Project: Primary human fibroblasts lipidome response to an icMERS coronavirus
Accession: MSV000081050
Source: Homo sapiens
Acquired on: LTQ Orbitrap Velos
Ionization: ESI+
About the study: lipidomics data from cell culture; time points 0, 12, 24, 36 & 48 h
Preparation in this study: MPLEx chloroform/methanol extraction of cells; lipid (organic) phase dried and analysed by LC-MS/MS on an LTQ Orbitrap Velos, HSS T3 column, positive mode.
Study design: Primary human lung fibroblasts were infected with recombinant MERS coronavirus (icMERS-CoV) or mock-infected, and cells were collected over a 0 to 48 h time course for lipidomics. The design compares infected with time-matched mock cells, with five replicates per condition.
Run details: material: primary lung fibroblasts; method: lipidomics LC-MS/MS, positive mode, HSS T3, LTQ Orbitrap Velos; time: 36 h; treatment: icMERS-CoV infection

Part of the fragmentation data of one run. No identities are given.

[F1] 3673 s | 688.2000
| m/z | rel. int. |
|---|---|
| 343.0325 | 12 |
| 357.0598 | 22 |
| 358.0581 | 8 |
| 359.0694 | 10 |
| 429.0931 | 15 |
| 430.1366 | 29 |
| 431.0942 | 100 |
| 432.1098 | 52 |
| 433.1264 | 82 |
| 671.7382 | 10 |

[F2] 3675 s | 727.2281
| m/z | rel. int. |
|---|---|
| 414.3599 | 11 |
| 415.3391 | 6 |
| 563.7828 | 7 |
| 602.6371 | 48 |
| 603.5641 | 20 |
| 667.5282 | 52 |
| 668.6705 | 30 |
| 683.5829 | 100 |
| 684.5794 | 49 |
| 709.7371 | 10 |

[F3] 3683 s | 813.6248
| m/z | rel. int. |
|---|---|
| 183.9994 | 100 |
| 184.9930 | 11 |
| 628.6542 | 3 |
| 629.6643 | 7 |
| 630.6548 | 3 |
| 752.6459 | 6 |
| 753.6822 | 45 |
| 754.6732 | 12 |
| 794.8167 | 5 |
| 795.8643 | 5 |

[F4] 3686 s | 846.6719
| m/z | rel. int. |
|---|---|
| 184.0038 | 16 |
| 464.5059 | 5 |
| 661.7215 | 100 |
| 705.7625 | 9 |
| 723.6819 | 5 |
| 786.7842 | 5 |
| 787.7264 | 50 |
| 788.7806 | 34 |
| 803.7529 | 7 |
| 828.6518 | 6 |

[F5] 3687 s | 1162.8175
| m/z | rel. int. |
|---|---|
| 603.9024 | 10 |
| 635.6873 | 23 |
| 640.9353 | 10 |
| 736.9388 | 10 |
| 795.9412 | 15 |
| 875.2006 | 15 |
| 999.1122 | 12 |
| 1000.0380 | 37 |
| 1000.8519 | 100 |
| 1145.0100 | 40 |

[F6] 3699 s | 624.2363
| m/z | rel. int. |
|---|---|
| 149.0451 | 34 |
| 207.0327 | 10 |
| 221.0848 | 100 |
| 225.0434 | 56 |
| 239.0954 | 39 |
| 281.0515 | 25 |
| 295.1035 | 54 |
| 299.0622 | 25 |
| 355.0707 | 9 |
| 369.1224 | 24 |

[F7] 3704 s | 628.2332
| m/z | rel. int. |
|---|---|
| 221.1064 | 8 |
| 223.0919 | 12 |
| 269.2845 | 10 |
| 297.1425 | 12 |
| 341.3684 | 100 |
| 342.3749 | 18 |
| 371.1660 | 13 |
| 372.1661 | 7 |
| 373.1614 | 8 |
| 611.1213 | 35 |

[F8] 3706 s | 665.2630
| m/z | rel. int. |
|---|---|
| 342.3459 | 5 |
| 343.4245 | 6 |
| 552.5493 | 8 |
| 553.4742 | 15 |
| 608.4744 | 32 |
| 609.4547 | 100 |
| 630.7332 | 6 |
| 646.7829 | 17 |
| 647.6849 | 26 |
| 648.6566 | 26 |

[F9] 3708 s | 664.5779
| m/z | rel. int. |
|---|---|
| 341.3704 | 7 |
| 342.3743 | 15 |
| 343.3775 | 10 |
| 551.4344 | 3 |
| 552.4451 | 15 |
| 607.6316 | 13 |
| 608.5337 | 100 |
| 629.6816 | 15 |
| 646.7693 | 12 |
| 647.6874 | 38 |

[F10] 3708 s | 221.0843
| m/z | rel. int. |
|---|---|
| 73.0538 | 100 |
| 137.1508 | 11 |
| 143.0561 | 18 |
| 147.1103 | 21 |
| 163.1192 | 44 |
| 164.1881 | 31 |
| 164.9270 | 20 |
| 193.0768 | 24 |
| 203.1455 | 89 |
| 207.0781 | 49 |

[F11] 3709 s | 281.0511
| m/z | rel. int. |
|---|---|
| 163.1974 | 11 |
| 198.8926 | 10 |
| 203.1844 | 8 |
| 209.1071 | 10 |
| 221.1778 | 20 |
| 238.2118 | 13 |
| 239.2019 | 9 |
| 245.2610 | 31 |
| 263.2509 | 100 |
| 267.0868 | 15 |

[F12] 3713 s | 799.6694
| m/z | rel. int. |
|---|---|
| 184.0228 | 100 |
| 184.9882 | 4 |
| 657.7192 | 4 |
| 658.7147 | 22 |
| 739.6434 | 3 |
| 781.7954 | 19 |

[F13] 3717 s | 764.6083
| m/z | rel. int. |
|---|---|
| 124.9999 | 3 |
| 184.0734 | 100 |
| 185.0769 | 26 |
| 186.0778 | 11 |

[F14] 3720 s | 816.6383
| m/z | rel. int. |
|---|---|
| 184.0132 | 100 |
| 185.0089 | 25 |
| 186.0075 | 8 |
| 631.6484 | 6 |
| 757.6753 | 29 |
| 773.6860 | 3 |
| 798.7891 | 4 |

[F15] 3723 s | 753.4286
| m/z | rel. int. |
|---|---|
| 392.2963 | 47 |
| 393.3252 | 27 |
| 414.2784 | 14 |
| 628.6437 | 70 |
| 629.6148 | 29 |
| 693.5912 | 16 |
| 694.5620 | 12 |
| 709.6005 | 100 |
| 710.5906 | 55 |
| 735.6226 | 12 |

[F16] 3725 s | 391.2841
| m/z | rel. int. |
|---|---|
| 71.0635 | 15 |
| 113.0343 | 30 |
| 148.9415 | 100 |
| 166.9357 | 20 |
| 260.9398 | 16 |
| 279.1022 | 97 |
| 373.4133 | 4 |

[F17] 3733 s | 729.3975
| m/z | rel. int. |
|---|---|
| 184.1467 | 31 |
| 342.1456 | 14 |
| 390.2741 | 29 |
| 391.4158 | 31 |
| 669.6744 | 24 |
| 670.6412 | 36 |
| 685.6608 | 28 |
| 710.7828 | 29 |
| 711.8554 | 100 |
| 712.6280 | 40 |

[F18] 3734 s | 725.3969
| m/z | rel. int. |
|---|---|
| 340.0767 | 27 |
| 351.3999 | 100 |
| 706.3917 | 3 |
| 707.6783 | 9 |
| 708.4988 | 40 |

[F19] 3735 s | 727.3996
| m/z | rel. int. |
|---|---|
| 254.7286 | 3 |
| 340.0544 | 18 |
| 341.1775 | 11 |
| 342.0374 | 14 |
| 349.7404 | 6 |
| 351.3836 | 84 |
| 707.3535 | 3 |
| 708.2501 | 5 |
| 709.0847 | 7 |
| 710.3946 | 100 |

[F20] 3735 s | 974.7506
| m/z | rel. int. |
|---|---|
| 147.1458 | 3 |
| 184.0735 | 64 |
| 224.9795 | 19 |
| 252.1239 | 4 |
| 264.9854 | 4 |
| 265.9887 | 15 |
| 266.9898 | 100 |
| 467.7322 | 4 |
| 610.2362 | 4 |
| 615.7570 | 4 |

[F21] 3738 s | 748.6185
| m/z | rel. int. |
|---|---|
| 183.9674 | 100 |
| 184.9670 | 22 |
| 185.9846 | 7 |
| 364.2705 | 5 |
| 607.6351 | 29 |
| 624.6749 | 4 |

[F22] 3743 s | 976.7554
| m/z | rel. int. |
|---|---|
| 632.7592 | 6 |
| 633.7054 | 20 |
| 634.7015 | 38 |
| 651.7330 | 2 |
| 652.7484 | 6 |
| 794.7380 | 3 |
| 814.0640 | 2 |
| 958.8077 | 100 |

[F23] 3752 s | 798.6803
| m/z | rel. int. |
|---|---|
| 184.0343 | 100 |
| 184.9828 | 15 |
| 618.7040 | 11 |
| 656.7083 | 5 |
| 657.7374 | 67 |
| 738.7300 | 14 |
| 739.7200 | 22 |
| 754.7680 | 7 |
| 755.6593 | 8 |
| 780.8104 | 46 |

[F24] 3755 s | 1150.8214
| m/z | rel. int. |
|---|---|
| 546.2491 | 32 |
| 548.5826 | 100 |
| 550.3343 | 33 |
| 574.4529 | 24 |
| 646.5633 | 39 |
| 756.1726 | 55 |
| 1063.3651 | 44 |
| 1085.9059 | 27 |
| 1091.0780 | 39 |
| 1132.9460 | 70 |

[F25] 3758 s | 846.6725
| m/z | rel. int. |
|---|---|
| 184.0148 | 8 |
| 661.7131 | 100 |
| 705.7396 | 5 |
| 786.9828 | 6 |
| 787.7120 | 27 |
| 788.7225 | 12 |
| 828.9294 | 3 |

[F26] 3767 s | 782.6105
| m/z | rel. int. |
|---|---|
| 364.3151 | 7 |
| 391.3945 | 41 |
| 392.3414 | 100 |
| 393.3435 | 4 |
| 419.4166 | 4 |
| 599.5933 | 9 |
| 641.6887 | 24 |
| 722.8329 | 5 |
| 723.6151 | 50 |
| 764.7061 | 15 |

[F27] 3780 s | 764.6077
| m/z | rel. int. |
|---|---|
| 124.9997 | 6 |
| 184.0735 | 100 |
| 185.0770 | 24 |
| 186.0777 | 10 |
| 294.3154 | 15 |

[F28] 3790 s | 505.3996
| m/z | rel. int. |
|---|---|
| 123.0720 | 41 |
| 151.0258 | 45 |
| 295.3347 | 38 |
| 421.3824 | 41 |
| 447.3172 | 100 |
| 449.4344 | 36 |
| 469.5145 | 68 |
| 486.5919 | 43 |
| 488.5079 | 40 |
| 496.9050 | 37 |

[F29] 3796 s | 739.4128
| m/z | rel. int. |
|---|---|
| 339.9867 | 23 |
| 347.3341 | 34 |
| 365.3578 | 100 |
| 370.4096 | 5 |
| 614.7086 | 3 |
| 615.6720 | 2 |
| 679.6863 | 2 |
| 720.5679 | 3 |
| 721.7493 | 11 |
| 722.4081 | 34 |

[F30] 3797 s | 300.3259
| m/z | rel. int. |
|---|---|
| 226.0625 | 2 |
| 240.2970 | 6 |
| 257.9448 | 4 |
| 282.3406 | 100 |
| 283.3506 | 25 |

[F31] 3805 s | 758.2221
| m/z | rel. int. |
|---|---|
| 149.0449 | 60 |
| 184.0735 | 100 |
| 221.0845 | 46 |
| 225.0431 | 32 |
| 281.0513 | 87 |
| 299.0619 | 81 |
| 341.0178 | 61 |
| 355.0702 | 44 |
| 359.0286 | 62 |
| 415.0370 | 57 |

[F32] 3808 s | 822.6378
| m/z | rel. int. |
|---|---|
| 184.0066 | 100 |
| 264.2193 | 21 |
| 265.2572 | 13 |
| 640.8155 | 10 |
| 641.7603 | 43 |
| 642.7547 | 22 |
| 659.7571 | 13 |
| 660.7709 | 7 |
| 762.6996 | 20 |
| 763.7148 | 27 |

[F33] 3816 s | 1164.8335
| m/z | rel. int. |
|---|---|
| 309.2585 | 11 |
| 660.8187 | 35 |
| 766.7137 | 9 |
| 797.9202 | 18 |
| 981.9005 | 14 |
| 984.9162 | 13 |
| 993.0751 | 11 |
| 1105.1781 | 14 |
| 1121.1443 | 13 |
| 1147.0881 | 100 |

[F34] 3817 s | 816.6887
| m/z | rel. int. |
|---|---|
| 124.9998 | 4 |
| 184.0735 | 100 |
| 185.0769 | 27 |
| 186.0777 | 15 |

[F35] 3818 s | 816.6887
| m/z | rel. int. |
|---|---|
| 184.0519 | 100 |
| 185.0312 | 38 |
| 186.0352 | 21 |
| 187.0377 | 2 |
| 631.7498 | 4 |
| 675.7750 | 3 |
| 757.6701 | 13 |
| 773.7577 | 3 |
| 798.1943 | 2 |
| 798.8588 | 28 |

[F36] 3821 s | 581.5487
| m/z | rel. int. |
|---|---|
| 296.3303 | 11 |
| 297.3235 | 5 |
| 311.3174 | 2 |
| 313.3099 | 38 |
| 325.3378 | 3 |
| 339.3818 | 9 |
| 546.6403 | 4 |
| 562.7142 | 19 |
| 563.6611 | 100 |
| 564.6258 | 10 |

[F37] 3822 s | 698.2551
| m/z | rel. int. |
|---|---|
| 149.0451 | 53 |
| 207.0328 | 13 |
| 221.0847 | 100 |
| 225.0433 | 72 |
| 239.0953 | 40 |
| 281.0515 | 39 |
| 295.1034 | 33 |
| 299.0621 | 34 |
| 355.0705 | 10 |
| 369.1224 | 15 |

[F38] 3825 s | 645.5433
| m/z | rel. int. |
|---|---|
| 644.2742 | 1 |
| 644.3220 | 1 |
| 644.3718 | 1 |
| 644.4219 | 1 |
| 644.5950 | 100 |
| 645.5333 | 66 |
| 645.6115 | 43 |
| 645.7563 | 1 |
| 645.8082 | 1 |
| 645.8571 | 1 |

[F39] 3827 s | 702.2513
| m/z | rel. int. |
|---|---|
| 149.0449 | 83 |
| 221.0845 | 100 |
| 222.0850 | 47 |
| 223.0811 | 80 |
| 225.0430 | 76 |
| 226.0434 | 35 |
| 227.0395 | 64 |
| 239.0951 | 41 |
| 283.0483 | 42 |
| 301.0592 | 36 |

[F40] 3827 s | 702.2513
| m/z | rel. int. |
|---|---|
| 221.0847 | 37 |
| 223.0755 | 40 |
| 295.1237 | 28 |
| 296.1262 | 26 |
| 297.1437 | 60 |
| 370.2336 | 25 |
| 371.1888 | 77 |
| 372.1848 | 36 |
| 373.2080 | 35 |
| 685.1976 | 100 |

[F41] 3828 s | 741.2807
| m/z | rel. int. |
|---|---|
| 309.0760 | 13 |
| 599.7722 | 17 |
| 600.7849 | 29 |
| 608.8905 | 12 |
| 609.8806 | 12 |
| 624.7837 | 10 |
| 630.8486 | 10 |
| 681.5603 | 100 |
| 682.6177 | 62 |
| 723.9277 | 24 |

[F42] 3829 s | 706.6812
| m/z | rel. int. |
|---|---|
| 183.9980 | 81 |
| 565.6290 | 20 |
| 579.4600 | 15 |
| 580.5468 | 23 |
| 601.6713 | 4 |
| 630.7346 | 76 |
| 648.6689 | 100 |
| 671.8270 | 3 |
| 688.8981 | 20 |
| 689.7841 | 8 |

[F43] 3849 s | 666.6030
| m/z | rel. int. |
|---|---|
| 291.2743 | 9 |
| 341.4102 | 83 |
| 365.3162 | 54 |
| 542.5397 | 8 |
| 608.6425 | 5 |
| 610.4987 | 17 |
| 630.9506 | 6 |
| 631.6707 | 100 |
| 648.6958 | 55 |
| 649.6369 | 39 |

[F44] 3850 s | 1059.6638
| m/z | rel. int. |
|---|---|
| 347.2238 | 28 |
| 449.4980 | 36 |
| 454.4174 | 26 |
| 501.5054 | 36 |
| 606.7731 | 90 |
| 761.5958 | 34 |
| 836.0482 | 46 |
| 849.9332 | 37 |
| 1041.1334 | 82 |
| 1042.1024 | 100 |

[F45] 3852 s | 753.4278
| m/z | rel. int. |
|---|---|
| 340.0325 | 23 |
| 361.4253 | 32 |
| 379.3931 | 100 |
| 735.6390 | 8 |
| 736.5416 | 25 |

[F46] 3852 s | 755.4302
| m/z | rel. int. |
|---|---|
| 340.0403 | 19 |
| 341.1688 | 16 |
| 342.0390 | 25 |
| 362.3821 | 14 |
| 363.3660 | 20 |
| 379.4240 | 100 |
| 380.4690 | 41 |
| 381.4210 | 62 |
| 737.3121 | 7 |
| 738.3712 | 80 |

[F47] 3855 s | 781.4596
| m/z | rel. int. |
|---|---|
| 389.4246 | 26 |
| 390.4624 | 18 |
| 392.3331 | 72 |
| 393.3469 | 33 |
| 420.3597 | 21 |
| 721.6316 | 92 |
| 722.5959 | 54 |
| 737.6837 | 100 |
| 738.6591 | 48 |
| 762.7216 | 16 |

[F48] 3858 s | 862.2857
| m/z | rel. int. |
|---|---|
| 206.9920 | 6 |
| 237.0507 | 100 |
| 311.1179 | 13 |
| 355.1147 | 8 |
| 371.1196 | 10 |
| 445.1169 | 6 |
| 484.0107 | 6 |
| 679.7285 | 12 |
| 802.6979 | 51 |
| 803.6806 | 60 |

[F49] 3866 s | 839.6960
| m/z | rel. int. |
|---|---|
| 184.0064 | 100 |
| 184.8723 | 3 |
| 654.7460 | 3 |
| 698.6492 | 4 |
| 762.6335 | 5 |
| 779.7706 | 9 |
| 780.7170 | 24 |
| 792.7359 | 9 |
| 821.8224 | 25 |

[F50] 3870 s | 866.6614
| m/z | rel. int. |
|---|---|
| 183.9532 | 100 |
| 262.1091 | 3 |
| 681.7184 | 7 |
| 683.7465 | 3 |
| 725.7944 | 4 |
| 727.8374 | 3 |
| 784.7779 | 3 |
| 806.7378 | 5 |
| 807.7470 | 13 |
| 808.6606 | 5 |

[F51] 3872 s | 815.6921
| m/z | rel. int. |
|---|---|
| 184.0350 | 100 |
| 185.0068 | 17 |
| 185.9885 | 5 |
| 797.8298 | 21 |

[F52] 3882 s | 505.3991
| m/z | rel. int. |
|---|---|
| 137.0347 | 12 |
| 151.0540 | 7 |
| 295.3664 | 6 |
| 361.3387 | 6 |
| 445.4410 | 6 |
| 446.8489 | 6 |
| 459.4824 | 8 |
| 469.4993 | 9 |
| 487.4832 | 100 |
| 488.2242 | 12 |

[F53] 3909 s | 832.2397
| m/z | rel. int. |
|---|---|
| 149.0449 | 32 |
| 221.0844 | 44 |
| 225.0430 | 18 |
| 281.0512 | 41 |
| 285.0097 | 24 |
| 299.0618 | 38 |
| 341.0178 | 22 |
| 355.0701 | 100 |
| 359.0286 | 23 |
| 415.0368 | 23 |

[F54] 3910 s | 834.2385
| m/z | rel. int. |
|---|---|
| 149.0448 | 33 |
| 184.0733 | 22 |
| 221.0842 | 44 |
| 281.0511 | 40 |
| 299.0618 | 33 |
| 355.0699 | 100 |
| 356.0705 | 50 |
| 357.0674 | 67 |
| 415.0363 | 19 |
| 417.0355 | 18 |

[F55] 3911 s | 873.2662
| m/z | rel. int. |
|---|---|
| 184.0823 | 41 |
| 492.5482 | 11 |
| 599.6332 | 15 |
| 687.7185 | 28 |
| 688.7263 | 12 |
| 812.7558 | 17 |
| 813.7013 | 100 |
| 814.7134 | 52 |
| 854.9265 | 18 |
| 855.8751 | 10 |

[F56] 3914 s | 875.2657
| m/z | rel. int. |
|---|---|
| 184.0149 | 29 |
| 601.5603 | 16 |
| 637.5855 | 20 |
| 639.5216 | 22 |
| 733.7169 | 95 |
| 734.7814 | 46 |
| 815.7912 | 25 |
| 816.7847 | 29 |
| 831.6787 | 100 |
| 832.7784 | 34 |

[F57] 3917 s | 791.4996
| m/z | rel. int. |
|---|---|
| 124.9997 | 3 |
| 184.0734 | 100 |
| 185.0770 | 23 |
| 186.0776 | 11 |
| 322.0137 | 3 |

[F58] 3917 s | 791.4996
| m/z | rel. int. |
|---|---|
| 184.0274 | 100 |
| 185.0243 | 24 |
| 186.0016 | 9 |
| 321.9861 | 13 |
| 435.4697 | 65 |
| 605.7285 | 4 |
| 606.7601 | 16 |
| 666.8519 | 3 |
| 772.8763 | 7 |
| 774.2824 | 16 |

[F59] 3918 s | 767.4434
| m/z | rel. int. |
|---|---|
| 340.0090 | 18 |
| 375.4497 | 41 |
| 393.3828 | 100 |
| 626.5989 | 22 |
| 669.4960 | 11 |
| 707.5725 | 36 |
| 708.6021 | 20 |
| 711.6907 | 10 |
| 748.9282 | 10 |
| 750.2037 | 49 |

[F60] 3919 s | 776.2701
| m/z | rel. int. |
|---|---|
| 149.0448 | 5 |
| 184.0734 | 100 |
| 185.0771 | 11 |
| 221.0844 | 7 |
| 222.0849 | 4 |
| 223.0810 | 4 |
| 225.0428 | 5 |
| 227.0392 | 4 |
| 239.0954 | 3 |
| 652.6010 | 20 |
